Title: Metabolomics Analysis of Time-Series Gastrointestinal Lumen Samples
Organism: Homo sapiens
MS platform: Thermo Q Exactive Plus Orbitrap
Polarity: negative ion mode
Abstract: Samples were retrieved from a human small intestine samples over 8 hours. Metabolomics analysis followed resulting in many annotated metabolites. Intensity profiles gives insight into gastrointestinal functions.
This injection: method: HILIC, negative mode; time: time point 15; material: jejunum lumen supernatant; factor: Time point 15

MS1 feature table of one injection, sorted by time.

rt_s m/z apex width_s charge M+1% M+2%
624 290.9801 8.2e4 17 - - -
624 280.9512 7.2e4 69 - - -
625 276.0328 9.8e4 23 1 11 -
625 191.1040 9.4e4 8 - - -
625 679.2109 9.0e4 5 - - -
625 75.0072 9.4e4 2 - - -
626 96.9680 9.5e4 1 - - -
626 389.0004 8.3e4 33 - - -
626 146.9597 1.7e5 2 - - -
626 288.9357 7.9e4 10 - - -
627 146.9371 2.4e5 4 - - -
627 132.8664 2.3e5 2 - - -
627 146.9597 2.0e5 1 - - -
627 102.9472 9.9e4 18 - - -
628 89.0228 2.2e5 2 - - -
628 656.2081 7.5e4 5 2 55 -
629 259.0427 5.3e5 43 - - -
629 321.0130 2.5e5 22 - - -
629 249.0138 1.2e5 50 - - -
629 434.8706 8.9e4 14 - - -
629 304.9131 4.6e5 21 1 7 2
629 146.9597 2.3e5 3 - - -
629 450.9707 9.0e4 16 1 16 -
630 178.9476 1.2e5 28 - - -
630 191.0448 7.4e4 8 - - -
630 165.0390 4.2e5 8 - - -
631 132.8663 2.7e5 1 - - -
631 96.9680 9.6e4 2 - - -
631 102.9472 1.1e5 3 - - -
632 89.0229 2.4e5 6 - - -
632 102.9472 1.1e5 1 - - -
632 96.9680 9.6e4 5 - - -
633 372.9003 9.3e4 36 - - -
634 75.0072 8.7e4 6 - - -
634 146.9371 3.3e5 7 - - -
634 132.8663 2.9e5 4 - - -
634 102.9472 1.3e5 1 - - -
635 146.9597 1.9e5 4 - - -
635 162.8376 1.5e5 7 - - -
635 102.9472 1.4e5 2 - - -
